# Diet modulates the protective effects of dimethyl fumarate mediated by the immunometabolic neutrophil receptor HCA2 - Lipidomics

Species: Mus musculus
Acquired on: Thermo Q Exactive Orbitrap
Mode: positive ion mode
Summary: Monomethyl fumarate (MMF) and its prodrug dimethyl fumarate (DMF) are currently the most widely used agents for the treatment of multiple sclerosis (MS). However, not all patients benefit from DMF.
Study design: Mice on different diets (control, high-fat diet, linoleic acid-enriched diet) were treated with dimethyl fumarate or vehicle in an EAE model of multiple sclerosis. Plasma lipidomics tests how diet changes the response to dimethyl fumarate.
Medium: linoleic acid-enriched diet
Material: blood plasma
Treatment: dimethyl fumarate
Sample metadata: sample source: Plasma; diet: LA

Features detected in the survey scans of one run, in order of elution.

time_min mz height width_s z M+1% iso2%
4.69 455.333 3.6e5 10 - - -
4.69 562.326 2.6e5 11 - - -
4.69 718.242 2.1e5 20 - - -
4.69 742.438 2.1e5 8 - - -
4.69 586.382 2.0e5 10 - - -
4.74 487.278 1.2e6 11 1 30 -
4.74 518.320 9.9e5 14 1 28 -
4.74 1205.698 8.0e5 15 1 64 -
4.74 1227.678 7.8e5 8 1 61 -
4.74 656.469 6.5e5 8 - - -
4.74 542.320 4.4e5 11 - - -
4.74 459.247 3.1e5 11 - - -
4.74 485.263 2.9e5 11 - - -
4.74 588.398 2.7e5 11 - - -
4.74 453.317 2.6e5 11 - - -
4.74 568.336 2.6e5 11 - - -
4.74 916.378 2.5e5 9 - - -
4.74 457.959 2.2e5 19 - - -
4.74 704.484 2.2e5 11 - - -
4.74 339.153 2.1e5 8 - - -
4.77 566.416 3.4e5 22 1 36 -
4.77 812.540 3.1e5 14 - - -
4.77 626.414 2.6e5 19 - - -
4.77 566.320 2.0e5 11 - - -
4.80 641.461 7.5e6 10 1 40 8
4.80 600.398 5.3e6 8 1 32 6
4.80 515.309 2.5e6 8 1 26 -
4.80 590.357 7.7e5 10 1 31 -
4.80 582.388 5.5e5 8 1 28 -
4.80 541.325 5.3e5 8 - - -
4.80 642.370 4.4e5 10 1 30 -
4.80 790.557 4.1e5 15 1 51 -
4.80 782.567 3.4e5 14 1 38 -
4.80 332.291 3.2e5 8 - - -
4.80 389.971 2.9e5 46 - - -
4.80 854.554 2.8e5 56 - - -
4.80 616.372 2.7e5 8 - - -
4.80 838.556 2.2e5 14 - - -
4.80 944.592 2.0e5 22 - - -
4.80 1020.647 2.0e5 20 - - -
4.80 808.580 2.0e5 11 - - -
4.80 840.741 1.8e5 34 - - -
4.82 578.416 8.6e6 12 1 34 7
4.82 619.479 5.9e6 12 1 35 9
4.82 310.309 1.0e6 10 - - -
4.82 660.398 7.9e5 6 - - -
4.82 585.351 7.8e5 8 - - -
4.82 712.411 7.3e5 10 1 33 -
4.82 702.212 6.6e5 8 - - -
4.82 534.390 5.7e5 8 1 44 -
4.82 703.212 5.5e5 8 1 50 -
4.82 788.543 3.7e5 25 1 38 -
4.82 657.434 3.2e5 8 - - -
4.82 732.483 3.1e5 8 - - -
4.82 727.527 2.6e5 10 - - -
4.82 754.464 2.4e5 8 - - -
4.82 919.385 2.4e5 11 - - -
4.82 866.957 2.3e5 38 - - -
4.82 709.449 2.3e5 12 - - -
4.82 683.504 2.2e5 8 - - -
4.82 993.628 2.2e5 15 - - -
4.82 725.517 2.1e5 16 1 64 -
4.82 836.537 1.9e5 26 - - -
4.87 413.265 4.0e5 18 - - -
4.87 946.608 3.3e5 73 - - -
4.87 379.280 3.3e5 8 - - -
4.87 1189.700 2.6e5 10 - - -
4.87 1211.683 2.4e5 14 - - -
4.87 875.761 2.1e5 35 - - -
4.87 1045.918 1.9e5 62 - - -
4.87 893.169 1.8e5 21 - - -
4.90 667.476 1.7e6 10 1 36 -
4.96 393.296 1.9e6 9 1 23 -
4.96 1338.710 5.8e5 9 1 73 -
4.96 1333.755 3.4e5 9 1 72 -
4.96 836.128 2.5e5 38 - - -
4.96 412.319 2.2e5 7 - - -
4.98 1011.612 1.3e6 8 1 61 -
4.98 1316.728 1.3e6 9 1 68 30
4.98 336.324 5.6e5 10 - - -
4.98 401.340 5.5e5 7 - - -
4.98 818.517 2.9e5 18 - - -
4.98 853.537 2.8e5 47 - - -
4.98 1046.418 2.8e5 38 - - -
4.98 1027.588 2.8e5 11 - - -
4.98 878.266 2.7e5 13 1 58 -
4.98 827.523 2.7e5 44 - - -
4.98 919.579 2.3e5 38 - - -
4.98 511.374 2.3e5 12 - - -
4.98 871.550 2.3e5 39 - - -
4.98 783.297 2.2e5 55 - - -
4.98 844.933 2.1e5 36 - - -
5.01 645.494 4.1e6 17 1 36 8
5.01 999.574 3.2e6 11 1 64 28
5.01 1006.658 2.7e6 8 1 61 22
5.01 369.350 2.5e6 11 1 29 -
5.01 473.316 1.5e6 8 1 31 -
5.01 604.432 1.5e6 10 1 36 -
5.01 552.308 1.4e6 11 1 34 -
5.01 1487.865 1.0e6 10 - - -
5.01 1067.561 7.8e5 11 1 65 -
5.01 784.213 5.9e5 8 1 71 -
5.01 681.515 5.2e5 8 - - -
5.01 994.619 5.0e5 14 1 64 32
5.01 495.298 4.4e5 8 - - -
5.01 443.101 3.7e5 12 - - -
5.01 368.423 3.2e5 11 - - -
5.01 1035.413 2.9e5 46 - - -
5.01 1023.651 2.8e5 47 - - -
5.01 648.458 2.8e5 13 - - -
5.01 827.322 2.6e5 15 - - -
5.01 840.537 2.5e5 14 - - -
5.01 814.558 2.3e5 22 - - -
5.01 835.926 2.3e5 50 - - -
5.01 984.631 2.2e5 55 - - -
5.01 893.570 2.1e5 37 - - -
5.01 1138.725 2.1e5 64 - - -
5.01 853.738 2.1e5 42 - - -
5.01 818.316 2.0e5 38 - - -
5.01 1182.751 2.0e5 43 - - -
5.01 809.712 2.0e5 39 - - -
5.01 876.569 2.0e5 54 - - -
5.01 915.575 1.9e5 24 - - -
5.01 822.931 1.8e5 25 - - -
5.01 871.145 1.8e5 27 - - -
5.01 831.531 1.8e5 41 - - -
5.01 990.380 1.8e5 43 - - -
5.01 809.913 1.8e5 38 - - -
5.05 511.281 1.2e6 13 1 31 -
5.05 1187.687 8.4e5 10 1 60 -
5.05 866.217 5.3e5 8 1 63 51
5.05 631.162 4.7e5 13 1 48 -
5.05 1135.549 3.3e5 11 - - -
5.05 1027.650 2.5e5 10 1 87 -
5.05 800.905 2.4e5 18 - - -
5.05 862.544 2.4e5 35 - - -
5.05 919.329 2.3e5 24 - - -
5.05 856.284 2.2e5 13 - - -
5.05 827.122 2.2e5 46 - - -
5.05 700.232 2.1e5 11 - - -
5.05 792.101 2.0e5 32 - - -
5.10 579.269 7.6e5 13 1 33 -
5.10 647.256 6.8e5 16 1 33 -
5.10 715.244 2.7e5 13 - - -
5.10 800.706 2.2e5 41 - - -
5.10 1034.658 2.1e5 38 - - -
5.10 774.491 2.1e5 24 - - -
5.10 791.901 2.0e5 50 - - -
5.10 774.290 1.9e5 16 - - -
5.10 930.585 1.9e5 25 2 70 -
5.10 783.096 1.8e5 44 - - -
5.14 930.334 1.8e5 23 2 93 -
5.20 633.496 1.4e6 11 1 36 -
5.20 621.496 1.2e6 12 1 31 -
5.20 1002.393 4.8e5 46 - - -
5.20 655.478 4.2e5 11 1 40 -
5.20 643.478 3.9e5 11 1 36 -
5.20 979.626 3.6e5 54 - - -
5.20 897.565 2.9e5 32 - - -
5.20 630.449 2.8e5 10 - - -
5.20 902.582 2.5e5 51 - - -
5.20 864.546 2.5e5 26 - - -
5.20 952.598 2.2e5 32 - - -
5.20 908.572 2.0e5 25 - - -
5.20 886.560 2.0e5 46 - - -
5.20 1094.698 1.9e5 52 - - -
5.20 865.814 1.9e5 24 - - -
5.20 897.316 1.9e5 24 - - -
5.23 934.640 7.3e6 9 1 60 19
5.23 939.595 6.3e6 9 1 64 23
5.23 955.568 5.9e6 9 1 61 24
5.23 665.522 8.4e5 9 1 31 -
5.23 991.387 4.8e5 55 - - -
5.23 980.381 4.4e5 43 - - -
5.23 1024.155 3.5e5 49 2 117 -
5.23 1035.162 3.4e5 39 - - -
5.23 1034.911 2.7e5 36 - - -
5.23 674.475 2.4e5 9 - - -
5.23 687.504 2.3e5 9 - - -
5.23 426.336 2.3e5 7 - - -
5.23 536.406 2.2e5 11 - - -
5.23 849.544 2.0e5 34 - - -
5.26 554.334 5.6e5 11 1 28 -
5.26 1012.898 3.5e5 37 2 100 -
5.26 990.633 3.0e5 54 2 160 -
5.26 875.556 2.5e5 49 - - -
5.26 1057.175 2.1e5 53 2 100 -
5.29 592.433 6.0e5 14 1 35 -
5.29 1046.925 2.9e5 41 2 85 -
5.29 1012.650 2.2e5 30 2 164 -
5.32 700.494 1.0e6 16 1 35 -
5.32 722.532 5.4e5 27 1 47 -
5.32 969.375 4.9e5 54 - - -
5.32 947.362 4.8e5 52 - - -
5.32 1002.143 4.6e5 49 - - -
5.32 1035.666 3.5e5 50 - - -
5.32 1023.905 3.2e5 45 2 99 -
5.32 678.514 2.8e5 8 - - -
5.32 1046.168 2.6e5 56 - - -
5.32 588.399 2.4e5 10 - - -
